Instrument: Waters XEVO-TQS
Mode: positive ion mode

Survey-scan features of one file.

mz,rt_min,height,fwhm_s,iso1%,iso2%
458.167,8.27,2.8e7,197,43,-
334.388,8.27,2.1e7,203,-,-
334.136,8.27,2.0e7,207,-,-
362.371,8.27,1.3e7,201,-,-
327.329,8.27,6.9e6,195,-,-
388.274,8.27,5.9e6,160,-,-
387.959,8.27,4.4e6,122,-,-
268.460,8.27,3.6e6,140,-,-
458.923,8.31,1.4e7,197,32,-
362.308,8.31,1.3e7,201,-,-
362.497,8.31,1.3e7,201,-,-
362.623,8.31,1.2e7,207,-,-
457.852,8.31,1.0e7,185,-,-
409.009,8.31,5.5e6,58,-,-
326.446,8.31,5.2e6,168,-,-
388.148,8.31,5.0e6,168,-,-
326.068,8.31,4.2e6,168,-,-
226.797,8.31,3.9e6,16,-,-
319.324,8.31,3.7e6,24,-,-
334.577,8.34,1.9e7,211,-,-
305.647,8.34,1.3e7,195,-,-
326.635,8.34,7.0e6,201,-,-
408.946,8.34,5.3e6,42,-,-
408.883,8.34,5.1e6,54,-,-
408.757,8.34,4.4e6,20,-,-
409.577,8.34,3.7e6,18,-,-
268.523,8.34,3.7e6,92,-,-
281.822,8.34,3.6e6,14,-,-
346.363,8.34,3.6e6,118,-,-
226.986,8.34,3.2e6,22,-,-
487.283,8.37,8.7e6,176,-,-
326.824,8.37,6.3e6,211,-,-
226.419,8.37,5.6e6,10,-,-
225.915,8.37,5.4e6,22,-,-
226.230,8.37,5.3e6,20,-,-
226.293,8.37,5.3e6,16,-,-
409.387,8.37,5.0e6,50,-,-
409.450,8.37,5.0e6,56,-,-
388.526,8.37,5.0e6,160,-,-
408.820,8.37,4.9e6,58,-,-
188.915,8.37,4.2e6,32,-,-
227.049,8.37,4.2e6,18,-,-
282.012,8.37,3.9e6,14,-,-
225.663,8.37,3.8e6,16,-,-
188.663,8.37,3.4e6,10,-,-
334.325,8.41,2.1e7,203,-,-
486.464,8.41,2.0e7,195,-,-
486.716,8.41,1.7e7,195,-,-
486.086,8.41,1.7e7,195,-,-
239.971,8.41,7.0e6,217,-,-
326.509,8.41,6.5e6,201,-,-
225.789,8.41,6.3e6,20,-,-
226.041,8.41,6.3e6,24,-,-
226.167,8.41,6.1e6,18,-,-
226.104,8.41,6.1e6,14,-,-
225.852,8.41,5.7e6,22,-,-
225.978,8.41,5.5e6,24,-,-
331.614,8.41,3.9e6,146,-,-
188.726,8.41,3.2e6,12,-,-
346.047,8.41,2.9e6,26,-,-
459.428,8.44,1.2e7,197,-,-
485.960,8.44,1.1e7,201,-,-
487.157,8.44,7.8e6,191,-,-
459.869,8.44,5.7e6,168,-,-
268.586,8.44,3.0e6,20,-,-
114.407,8.44,2.7e6,12,-,-
458.104,8.47,2.6e7,199,-,-
459.050,8.47,1.2e7,197,-,-
226.356,8.47,5.2e6,18,-,-
214.947,8.47,3.9e6,22,-,-
411.152,8.47,3.8e6,10,-,-
305.962,8.47,3.6e6,18,-,-
306.151,8.47,3.5e6,26,-,-
306.088,8.47,3.3e6,12,-,-
486.401,8.51,1.9e7,195,-,-
486.590,8.51,1.9e7,197,-,-
459.491,8.51,1.3e7,197,-,-
486.842,8.51,1.1e7,195,-,-
240.475,8.51,7.2e6,195,-,-
268.334,8.51,4.6e6,116,-,-
274.322,8.51,4.1e6,16,-,-
232.974,8.51,2.9e6,28,-,-
486.275,8.54,1.9e7,197,83,-
142.017,8.54,5.8e6,8,-,-
326.194,8.54,5.6e6,134,-,-
141.891,8.54,5.5e6,10,-,-
141.828,8.54,5.2e6,10,-,-
141.954,8.54,5.1e6,10,-,-
487.913,8.54,4.9e6,108,-,-
142.269,8.54,4.8e6,8,-,-
125.312,8.54,4.3e6,10,-,-
274.007,8.54,4.1e6,8,-,-
215.262,8.54,3.4e6,20,-,-
113.714,8.54,3.3e6,215,-,-
215.325,8.54,3.2e6,18,-,-
410.837,8.54,3.2e6,30,-,-
124.871,8.57,4.7e6,14,-,-
267.893,8.57,3.1e6,14,-,-
458.734,8.61,2.3e7,201,49,-
240.097,8.61,7.9e6,191,-,-
388.337,8.61,6.3e6,136,-,-
244.131,8.61,4.3e6,16,-,-
388.653,8.61,4.3e6,120,-,-
429.870,8.61,3.9e6,26,-,-
244.257,8.61,3.9e6,22,-,-
458.608,8.64,2.9e7,201,-,-
458.041,8.64,2.4e7,199,-,-
458.797,8.64,1.8e7,195,63,-
240.412,8.64,8.0e6,195,-,-
173.156,8.64,5.2e6,12,-,-
172.841,8.64,4.1e6,8,-,-
172.715,8.64,3.8e6,8,-,-
243.753,8.64,3.6e6,32,-,-
173.345,8.64,3.4e6,10,-,-
411.404,8.64,2.8e6,12,-,-
458.545,8.67,3.0e7,197,-,-
486.653,8.67,1.8e7,195,-,-
486.905,8.67,9.6e6,197,-,-
487.787,8.67,6.4e6,172,-,-
172.778,8.67,5.4e6,16,-,-
173.093,8.67,5.3e6,10,-,-
388.400,8.67,4.9e6,174,-,-
173.030,8.67,4.8e6,14,-,-
172.904,8.67,4.7e6,10,-,-
173.219,8.67,4.4e6,16,-,-
172.652,8.67,4.3e6,8,-,-
387.896,8.67,4.1e6,114,-,-
172.967,8.67,3.9e6,14,-,-
327.518,8.67,3.4e6,140,-,-
375.102,8.67,2.5e6,14,-,-
486.338,8.71,1.9e7,203,-,-
487.535,8.71,8.8e6,193,-,-
244.320,8.71,4.5e6,10,-,-
387.833,8.71,4.3e6,14,-,-
243.942,8.71,4.0e6,16,-,-
268.397,8.71,3.9e6,170,-,-
388.716,8.71,3.2e6,148,-,-
306.340,8.71,3.1e6,36,-,-
411.152,8.71,3.0e6,24,-,-
488.102,8.71,2.8e6,96,-,-
263.166,8.74,1.6e7,10,-,-
262.977,8.74,1.3e7,14,-,-
362.686,8.74,8.6e6,201,-,-
263.481,8.74,7.9e6,14,-,-
263.544,8.74,4.8e6,30,-,-
326.257,8.74,4.2e6,170,-,-
143.026,8.74,2.8e6,24,-,-
375.165,8.74,2.5e6,14,-,-
233.163,8.74,2.5e6,14,-,-
333.883,8.77,2.7e7,207,-,-
333.946,8.77,2.3e7,205,-,-
393.190,8.77,7.9e6,16,46,-
393.316,8.77,7.3e6,14,-,-
392.938,8.77,6.8e6,18,77,-
393.064,8.77,6.7e6,28,53,-
393.253,8.77,6.7e6,26,-,-
327.013,8.77,6.4e6,237,-,-
393.127,8.77,6.4e6,20,-,-
393.379,8.77,6.3e6,36,-,-
392.875,8.77,5.9e6,16,-,-
392.686,8.77,4.4e6,46,-,-
326.131,8.77,4.4e6,118,-,-
375.985,8.77,3.8e6,38,-,-
317.875,8.77,3.7e6,12,-,-
318.316,8.77,3.5e6,28,-,-
408.757,8.77,3.3e6,26,-,-
375.922,8.77,3.2e6,46,-,-
376.300,8.77,3.2e6,40,-,-
91.020,8.77,3.0e6,50,-,-
345.921,8.77,3.0e6,70,-,-
430.122,8.77,2.9e6,12,-,-
325.879,8.77,2.4e6,14,-,-
334.009,8.81,2.2e7,209,-,-
362.434,8.81,1.3e7,207,-,-
393.001,8.81,7.4e6,16,66,-
239.782,8.81,5.6e6,191,-,-
392.812,8.81,5.6e6,36,-,-
327.392,8.81,5.4e6,187,-,-
392.749,8.81,5.1e6,46,-,-
392.623,8.81,3.9e6,24,-,-
321.089,8.81,3.7e6,8,-,-
430.563,8.81,3.0e6,42,-,-
359.661,8.84,4.9e6,160,-,-
267.893,8.84,4.0e6,90,-,-
268.019,8.84,3.8e6,130,-,-
459.995,8.84,3.8e6,140,86,-
267.830,8.84,3.5e6,114,-,-
346.237,8.84,3.2e6,166,-,-
321.278,8.84,3.0e6,16,-,-
123.863,8.87,3.5e7,10,-,-
124.430,8.87,2.3e7,12,-,-
334.451,8.87,2.0e7,203,-,-
124.493,8.87,1.2e7,12,-,-
125.312,8.87,4.8e6,14,-,-
362.875,8.87,4.5e6,58,-,-
125.376,8.87,3.8e6,34,-,-
402.266,8.87,3.2e6,14,-,-
306.467,8.87,2.8e6,16,-,-
306.214,8.87,2.8e6,84,-,-
124.115,8.91,3.9e7,10,-,-
124.241,8.91,3.8e7,10,-,-
123.800,8.91,3.8e7,10,-,-
124.052,8.91,3.7e7,10,-,-
123.989,8.91,3.7e7,10,-,-
124.178,8.91,3.7e7,10,-,-
124.304,8.91,3.6e7,10,-,-
123.926,8.91,3.6e7,10,-,-
123.737,8.91,3.1e7,10,-,-
123.674,8.91,3.0e7,10,-,-
458.293,8.91,3.0e7,205,-,-
124.367,8.91,3.0e7,12,-,-
123.611,8.91,2.2e7,10,-,-
361.930,8.91,1.8e7,203,-,-
361.993,8.91,1.5e7,201,-,-
123.547,8.91,1.4e7,10,-,-
240.286,8.91,8.5e6,197,-,-
124.745,8.91,5.5e6,42,-,-
124.934,8.91,5.3e6,40,-,-
125.123,8.91,5.2e6,30,-,-
124.556,8.91,5.1e6,8,-,-
125.060,8.91,4.8e6,36,-,-
124.997,8.91,4.7e6,36,-,-
125.186,8.91,4.7e6,48,-,-
124.808,8.91,4.7e6,36,-,-
124.682,8.91,4.5e6,18,-,-
124.871,8.91,4.4e6,22,-,-
125.249,8.91,4.3e6,44,-,-
487.976,8.91,3.8e6,76,-,-
346.426,8.91,3.6e6,120,-,-
411.278,8.91,3.5e6,28,-,-
113.651,8.91,3.3e6,102,-,-
460.247,8.91,2.7e6,72,-,-
363.254,8.91,2.6e6,16,-,-
240.853,8.91,2.2e6,20,-,-
359.724,8.94,5.1e7,84,-,-
458.356,8.94,3.1e7,199,38,-
458.671,8.94,2.8e7,199,-,-
457.978,8.94,2.1e7,199,-,-
459.806,8.94,7.6e6,180,-,-
240.160,8.94,7.1e6,199,-,-
362.812,8.94,4.1e6,158,-,-
374.409,8.94,2.4e6,56,-,-
362.938,8.97,3.7e6,42,-,-
346.615,8.97,2.8e6,38,-,-
458.482,9.01,3.0e7,205,-,-
244.698,9.01,4.2e6,12,-,-
245.139,9.01,4.1e6,12,-,-
244.824,9.01,3.8e6,8,-,-
239.719,9.01,3.8e6,130,-,-
244.950,9.01,3.8e6,12,-,-
245.391,9.01,3.8e6,8,-,-
245.265,9.01,3.6e6,24,-,-
244.761,9.01,3.5e6,22,-,-
388.779,9.01,3.2e6,90,-,-
376.237,9.01,3.0e6,56,-,-
346.552,9.01,3.0e6,130,-,-
460.121,9.01,2.9e6,112,-,-
244.635,9.01,2.9e6,10,-,-
243.942,9.01,2.3e6,14,-,-
261.023,9.04,8.8e6,14,-,-
261.338,9.04,8.6e6,14,-,-
260.960,9.04,8.0e6,14,-,-
260.897,9.04,7.5e6,14,-,-
260.771,9.04,7.2e6,14,-,-
261.464,9.04,5.6e6,16,-,-
346.300,9.04,3.9e6,70,-,-
299.029,9.04,3.4e6,16,-,-
260.582,9.04,3.2e6,12,-,-
374.661,9.04,3.0e6,24,-,-
327.581,9.04,2.8e6,150,-,-
348.316,9.04,2.8e6,138,-,-
402.014,9.04,2.6e6,18,-,-
488.355,9.04,2.5e6,110,-,-
243.879,9.04,2.4e6,10,-,-
244.068,9.04,2.4e6,10,-,-
244.257,9.04,2.3e6,12,-,-
261.275,9.07,9.8e6,14,-,-
261.086,9.07,7.8e6,14,-,-
260.708,9.07,7.7e6,14,-,-
261.149,9.07,7.7e6,12,-,-
261.212,9.07,7.4e6,14,-,-
260.834,9.07,7.1e6,16,-,-
260.645,9.07,6.8e6,12,-,-
261.401,9.07,6.6e6,16,-,-
268.271,9.07,4.3e6,170,-,-
268.586,9.07,3.3e6,130,-,-
185.133,9.07,2.5e6,12,-,-
387.833,9.11,3.2e6,132,-,-
184.944,9.11,3.0e6,18,-,-
299.155,9.11,2.9e6,10,-,-
402.518,9.11,2.3e6,46,-,-
347.812,9.11,2.3e6,14,-,-
485.834,9.11,2.2e6,128,-,-
185.196,9.11,2.2e6,8,-,-
334.072,9.14,2.0e7,205,-,-
487.094,9.14,7.4e6,193,-,-
460.058,9.18,3.1e6,160,-,-
346.489,9.18,3.0e6,152,-,-
306.151,9.18,3.0e6,98,-,-
460.184,9.18,2.8e6,104,-,-
348.379,9.18,2.6e6,32,-,-
348.569,9.18,2.5e6,44,-,-
347.938,9.18,1.8e6,8,-,-
334.829,9.21,4.7e6,134,-,-
306.467,9.21,3.0e6,128,-,-
346.174,9.24,3.9e6,72,-,-
348.127,9.24,2.8e6,114,71,-
460.373,9.24,2.7e6,58,-,-
374.157,9.24,2.6e6,28,-,-
335.081,9.24,2.5e6,12,-,-
306.340,9.28,3.4e6,98,-,-
488.418,9.28,2.3e6,66,-,-
374.031,9.28,2.2e6,52,-,-
328.085,9.28,1.9e6,32,-,-
326.572,9.31,7.0e6,211,-,-
240.727,9.31,3.6e6,126,50,-
335.459,9.31,2.3e6,112,-,-
461.255,9.31,2.1e6,16,-,-
363.380,9.31,2.0e6,14,-,-
402.140,9.31,2.0e6,74,-,-
331.677,9.34,2.9e7,187,-,-
362.182,9.34,1.2e7,205,-,-
458.986,9.34,1.2e7,201,-,-
114.974,9.34,3.3e6,100,-,-
460.625,9.34,3.1e6,118,-,-
488.166,9.34,2.5e6,118,-,-
97.198,9.34,2.4e6,20,-,-
408.946,9.34,2.0e6,24,-,-
458.419,9.38,3.1e7,197,-,-
459.680,9.38,1.1e7,197,-,-
123.863,9.38,7.2e6,24,-,-
141.198,9.38,6.5e6,24,-,-
141.324,9.38,6.0e6,30,-,-
141.450,9.38,4.1e6,24,-,-
140.630,9.38,3.8e6,24,-,-
325.816,9.38,2.6e6,80,-,-
388.842,9.38,2.3e6,100,-,-
345.858,9.38,2.3e6,136,-,-
188.852,9.38,1.8e6,22,-,-
459.743,9.41,8.7e6,195,-,-
240.223,9.41,8.5e6,189,-,-
124.241,9.41,7.9e6,22,-,-
123.989,9.41,7.2e6,24,-,-
123.674,9.41,6.4e6,28,-,-
124.367,9.41,6.0e6,30,-,-
140.946,9.41,5.8e6,22,-,-
141.261,9.41,5.8e6,24,-,-
141.009,9.41,5.7e6,24,-,-
141.072,9.41,5.5e6,32,-,-
140.882,9.41,5.2e6,26,-,-
141.387,9.41,5.1e6,24,-,-
123.611,9.41,4.8e6,24,-,-
460.310,9.41,3.6e6,108,-,-
346.047,9.41,3.1e6,120,-,-
306.025,9.41,3.1e6,68,-,-
305.962,9.41,3.1e6,136,-,-
123.547,9.41,2.9e6,26,-,-
257.871,9.41,2.7e6,10,-,-
258.124,9.41,2.3e6,8,-,-
189.167,9.41,1.9e6,14,-,-
141.576,9.41,1.8e6,18,-,-
123.800,9.44,8.2e6,26,-,-
240.034,9.44,8.0e6,205,-,-
124.304,9.44,7.7e6,22,-,-
141.135,9.44,6.7e6,22,-,-
140.819,9.44,5.6e6,24,-,-
317.307,9.44,2.1e6,14,-,-
124.052,9.48,8.1e6,24,-,-
327.140,9.48,6.6e6,221,-,-
140.756,9.48,6.0e6,28,-,-
140.693,9.48,5.2e6,24,-,-
303.630,9.48,3.0e6,54,-,-
348.001,9.48,2.9e6,56,-,-
140.567,9.48,2.8e6,38,-,-
124.493,9.48,2.7e6,30,-,-
335.018,9.48,2.4e6,118,-,-
91.209,9.48,2.3e6,136,-,-
139.054,9.48,2.0e6,12,-,-
123.926,9.51,9.2e6,26,-,-
123.737,9.51,6.9e6,22,-,-
335.585,9.51,2.2e6,48,-,-
347.875,9.51,2.1e6,110,-,-
139.117,9.51,1.9e6,16,-,-
280.625,9.54,2.3e6,12,-,-
138.928,9.54,2.3e6,20,-,-
139.181,9.54,2.2e6,10,-,-
389.283,9.54,1.9e6,20,-,-
240.916,9.54,1.7e6,38,-,-
389.031,9.54,1.7e6,18,-,-
167.042,9.54,1.5e6,14,-,-
376.363,9.54,1.5e6,16,-,-
347.812,9.58,2.2e6,16,-,-
409.324,9.58,1.9e6,18,-,-
83.203,9.58,1.5e6,12,-,-
326.887,9.61,6.2e6,199,-,-
348.442,9.61,2.7e6,58,-,-
327.707,9.61,2.3e6,116,-,-
90.894,9.61,2.2e6,132,-,-
376.426,9.61,2.1e6,14,-,-
402.581,9.61,1.9e6,44,-,-
